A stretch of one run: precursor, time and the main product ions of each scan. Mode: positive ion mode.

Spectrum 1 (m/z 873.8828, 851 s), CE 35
239.995   74
247.202   85
284.800   77
398.835   78
471.822   87
521.599   83
587.040   100
811.792   90
820.835   86
855.556   99

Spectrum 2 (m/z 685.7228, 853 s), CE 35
89.060   7
222.116   3
456.128   3
552.419   3
563.301   3
597.060   3
624.807   3
685.722   100

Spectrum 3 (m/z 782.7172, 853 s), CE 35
164.830   55
198.799   55
222.744   60
524.494   64
526.494   97
537.489   100
611.721   77
698.877   73

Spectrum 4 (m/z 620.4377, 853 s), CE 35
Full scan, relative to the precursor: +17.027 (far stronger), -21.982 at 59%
89.060   71
91.001   25
133.086   71
227.201   34
233.189   27
239.149   42
277.216   38
491.288   29
603.411   79
620.440   100

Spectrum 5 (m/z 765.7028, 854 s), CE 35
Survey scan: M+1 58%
85.079   2
108.081   1
122.013   1
143.037   1
146.982   1
180.959   1
181.187   2
382.347   2
384.363   7
765.703   100

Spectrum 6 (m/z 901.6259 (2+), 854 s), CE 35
173.457   19
173.467   8
601.520   6
602.522   6
603.535   100
604.540   5
605.550   5
885.785   2
1038.999   2

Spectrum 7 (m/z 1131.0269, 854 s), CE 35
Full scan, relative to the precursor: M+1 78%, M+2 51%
277.349   19
278.816   24
337.783   24
392.894   23
575.504   80
577.518   60
601.518   100
603.539   31
792.111   25

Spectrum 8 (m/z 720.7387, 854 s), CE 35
139.907   4
248.277   5
630.333   4
720.744   100

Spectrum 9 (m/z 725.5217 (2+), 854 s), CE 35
133.086   29
173.461   100
177.112   17
182.886   7
222.142   8
265.164   7
657.174   7
708.739   27
1053.427   7
1059.123   7

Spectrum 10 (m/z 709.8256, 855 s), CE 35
133.087   16
383.144   19
384.147   17
439.208   22
440.211   38
495.271   32
496.274   81
552.337   33
608.400   48
664.463   100

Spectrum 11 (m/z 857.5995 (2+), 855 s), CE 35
173.457   100
173.467   48
228.202   9
292.937   10
324.275   9
341.172   9
370.892   9
859.844   12
1084.725   9
1218.586   11

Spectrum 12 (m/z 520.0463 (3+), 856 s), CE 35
133.086   31
173.453   14
173.460   100
173.468   16
177.112   19
283.191   10
375.932   11
503.308   37
870.047   13
1267.547   10

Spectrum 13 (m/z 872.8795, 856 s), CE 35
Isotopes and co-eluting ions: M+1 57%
122.903   41
126.112   37
416.733   55
539.886   60
664.276   61
666.813   57
738.247   57
803.331   61
820.830   94
838.847   100

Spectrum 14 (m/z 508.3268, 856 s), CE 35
71.085   47
82.991   30
89.060   100
154.927   28
177.113   31
199.795   32
252.303   28
277.183   30
286.111   27
491.430   50

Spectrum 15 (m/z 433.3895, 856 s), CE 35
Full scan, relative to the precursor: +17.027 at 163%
89.060   100
133.086   77
208.216   42
221.144   41
272.060   37
334.203   35
342.171   43

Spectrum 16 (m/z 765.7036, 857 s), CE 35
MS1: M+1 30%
98.998   2
143.131   3
170.175   3
210.758   3
361.048   4
384.363   10
765.703   100

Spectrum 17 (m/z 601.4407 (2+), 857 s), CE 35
133.086   39
134.089   11
173.461   100
177.112   14
416.257   15
417.260   16
571.469   11
585.452   13
637.303   11
707.014   11

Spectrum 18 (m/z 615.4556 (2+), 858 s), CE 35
133.086   19
173.456   80
173.465   100
221.139   13
320.480   12
412.405   12
600.238   12
617.408   22
617.581   31
1192.088   12

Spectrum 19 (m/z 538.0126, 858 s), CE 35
89.060   18
281.296   25
282.279   100
299.306   22
346.831   11
507.921   11
532.108   9

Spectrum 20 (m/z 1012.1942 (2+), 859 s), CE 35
173.458   100
173.471   15
184.802   8
241.334   7
294.738   9
362.391   8
363.533   8
468.578   9
1538.181   9

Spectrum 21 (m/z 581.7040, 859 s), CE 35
87.123   39
89.060   100
128.861   49
133.086   53
142.183   47
152.909   37
239.239   39
297.091   43
477.264   42

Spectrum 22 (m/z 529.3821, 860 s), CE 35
81.117   31
89.060   70
133.086   100
216.203   34
292.979   36
301.953   34
317.375   32
417.942   35
457.658   33
484.690   36

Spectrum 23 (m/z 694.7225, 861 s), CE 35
122.077   2
156.987   2
171.847   2
398.029   2
505.927   2
610.347   2
694.723   100

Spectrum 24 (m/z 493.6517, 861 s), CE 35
73.028   51
82.945   53
89.060   100
179.023   48
290.741   52
293.949   53
307.061   51
356.894   47
368.033   55
488.528   45

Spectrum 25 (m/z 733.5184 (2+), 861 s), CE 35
147.341   10
147.351   13
147.361   25
147.370   10
147.381   9
173.460   64
181.835   8
513.631   10
735.756   100
1393.985   9

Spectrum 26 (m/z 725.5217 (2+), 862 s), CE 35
133.086   46
147.350   45
147.361   75
147.370   42
173.456   72
173.465   100
354.490   33
727.681   43
810.850   35
1320.327   34

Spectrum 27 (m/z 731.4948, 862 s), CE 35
89.060   89
133.087   79
175.951   69
201.173   70
248.769   66
423.417   68
453.839   84
566.901   66
609.960   84
731.500   100

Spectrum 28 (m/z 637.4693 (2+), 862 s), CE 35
133.086   21
147.348   18
147.357   47
147.367   26
173.460   100
299.061   29
639.564   22
639.663   45
646.342   18
911.657   18

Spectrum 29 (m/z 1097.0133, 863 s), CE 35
107.085   60
119.086   78
121.101   72
133.086   94
186.829   79
386.144   72
463.302   73
919.926   100
1069.014   85

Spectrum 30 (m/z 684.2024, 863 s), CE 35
89.060   100
133.086   50
177.112   39
201.067   30
207.200   34
327.245   35
359.029   51
424.662   34
429.090   35

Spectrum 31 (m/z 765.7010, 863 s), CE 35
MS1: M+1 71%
85.077   2
85.080   2
95.862   1
103.914   1
316.806   2
384.363   5
559.797   2
676.216   2
765.703   100

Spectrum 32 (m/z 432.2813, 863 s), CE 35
71.085   66
89.059   56
133.086   100
171.212   51
262.085   54
411.043   59
416.259   64

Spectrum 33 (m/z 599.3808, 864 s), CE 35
88.900   36
89.060   86
95.919   42
103.039   45
133.086   100
189.017   40
402.179   49
435.181   43
486.559   47

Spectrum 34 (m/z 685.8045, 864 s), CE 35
80.025   34
89.060   100
133.086   67
177.112   52
251.915   33
449.066   33

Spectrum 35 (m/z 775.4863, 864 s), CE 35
89.060   64
111.092   99
166.128   99
277.786   86
337.826   88
345.165   80
529.480   100
537.639   85
600.734   86

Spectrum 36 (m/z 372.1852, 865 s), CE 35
68.895   7
70.073   9
89.060   13
106.065   24
133.086   11
225.780   8
299.295   8
372.185   100

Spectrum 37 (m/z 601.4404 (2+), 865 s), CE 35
133.086   39
173.461   100
177.112   23
268.340   11
387.605   12
417.261   16
446.793   12
461.556   11
893.518   11
967.340   10

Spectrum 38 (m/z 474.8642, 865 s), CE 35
87.944   44
107.049   100
250.289   52
275.102   51
280.260   50
306.949   49
394.128   50
414.227   48
421.018   53

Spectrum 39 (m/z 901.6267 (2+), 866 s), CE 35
173.462   78
183.922   8
235.028   8
248.836   8
265.254   9
335.846   8
357.196   8
603.534   100
673.964   9
683.205   9

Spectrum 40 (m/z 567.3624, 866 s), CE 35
82.033   57
133.086   100
171.039   66
173.799   57

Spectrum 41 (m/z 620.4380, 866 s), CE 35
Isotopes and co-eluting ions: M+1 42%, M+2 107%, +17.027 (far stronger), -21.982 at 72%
89.060   57
133.086   68
142.169   21
213.918   23
233.190   31
277.217   50
283.758   21
475.893   23
603.410   61
620.441   100

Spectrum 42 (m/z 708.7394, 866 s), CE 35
89.060   3
227.202   3
327.081   11
383.145   16
439.208   19
495.271   39
551.333   19
607.396   22
663.459   38
708.744   100

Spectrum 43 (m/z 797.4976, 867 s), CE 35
89.060   64
105.845   48
120.913   61
132.930   63
156.969   80
163.826   74
190.888   82
552.508   91
570.543   97
686.432   100

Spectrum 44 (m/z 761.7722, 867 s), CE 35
89.060   6
103.039   3
133.086   5
177.112   4
191.820   3
262.072   3
302.707   3
410.065   3
699.255   4
761.773   100

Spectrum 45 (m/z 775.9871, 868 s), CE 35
89.060   72
111.091   62
133.086   100
231.234   47
278.261   41
301.731   42
363.275   48
526.817   44
595.723   41
618.599   42

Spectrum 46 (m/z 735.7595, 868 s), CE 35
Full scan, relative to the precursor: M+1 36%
115.957   54
132.007   70
136.002   59
239.267   95
259.178   76
307.759   86
375.290   86
386.160   81
436.500   84
568.971   100

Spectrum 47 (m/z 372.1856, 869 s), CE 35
62.045   9
73.028   11
89.060   14
106.065   12
120.003   9
133.086   14
207.795   9
220.780   8
327.203   11
372.185   100

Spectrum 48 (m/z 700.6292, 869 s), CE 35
85.102   21
89.060   100
105.001   51
133.087   58
143.017   54
188.956   19
413.313   49
582.672   19
683.534   28
698.068   19

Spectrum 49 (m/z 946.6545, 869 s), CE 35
128.961   86
133.086   100
156.141   83
227.257   91
247.992   80
282.112   91
417.948   91
838.099   90
847.409   85
936.885   97

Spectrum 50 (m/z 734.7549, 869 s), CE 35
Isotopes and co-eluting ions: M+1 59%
89.059   1
133.086   1
538.535   1
734.754   100

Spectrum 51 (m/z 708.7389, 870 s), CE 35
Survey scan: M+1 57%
89.060   1
227.202   1
327.081   2
383.145   4
439.208   6
495.271   12
551.333   7
607.397   6
663.460   10
708.744   100

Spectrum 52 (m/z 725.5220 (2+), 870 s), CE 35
133.086   8
173.462   100
330.212   7
538.602   6
574.869   6
727.677   16
751.768   7
805.598   6
857.670   6
1305.282   6

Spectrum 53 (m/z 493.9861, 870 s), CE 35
79.901   83
89.060   87
164.144   43
186.010   56
187.905   52
283.263   100
303.887   60
386.967   61

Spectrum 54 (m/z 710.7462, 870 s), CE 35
87.044   2
89.060   3
133.086   2
162.915   1
373.003   1
496.271   3
497.272   3
609.399   2
665.460   4
710.745   100

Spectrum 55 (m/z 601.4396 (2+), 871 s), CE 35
133.086   58
173.456   100
173.466   81
177.112   17
197.492   17
371.073   17
463.521   19
603.376   24
908.885   19
1097.230   22

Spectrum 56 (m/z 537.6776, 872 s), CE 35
133.086   9
174.874   8
209.254   7
277.342   8
281.296   21
282.279   100
299.306   22
345.685   7
446.365   7
482.038   8

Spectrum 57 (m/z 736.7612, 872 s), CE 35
89.060   1
89.870   1
112.965   1
225.209   1
260.094   1
383.985   1
702.737   2
709.058   2
736.761   100

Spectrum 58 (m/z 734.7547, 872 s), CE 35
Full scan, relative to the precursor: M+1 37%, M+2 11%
89.060   2
133.086   1
177.112   1
734.754   100

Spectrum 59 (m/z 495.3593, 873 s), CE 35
72.983   54
89.060   100
104.917   49
146.991   60
157.896   61
490.136   55

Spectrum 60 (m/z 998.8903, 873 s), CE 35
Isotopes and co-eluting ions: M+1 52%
169.902   9
235.862   9
235.967   9
339.313   11
528.479   18
549.560   10
822.451   11
915.570   11
980.880   27
998.889   100

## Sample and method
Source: Homo sapiens
MS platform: Obitrap ID-X Tribrid
Sample: material: tibial bone; decomposition stage: Skeletonised; time: 834 days post-mortem; method: reversed-phase C18, positive ESI, lipidomics; clinical group: deceased body donor
Data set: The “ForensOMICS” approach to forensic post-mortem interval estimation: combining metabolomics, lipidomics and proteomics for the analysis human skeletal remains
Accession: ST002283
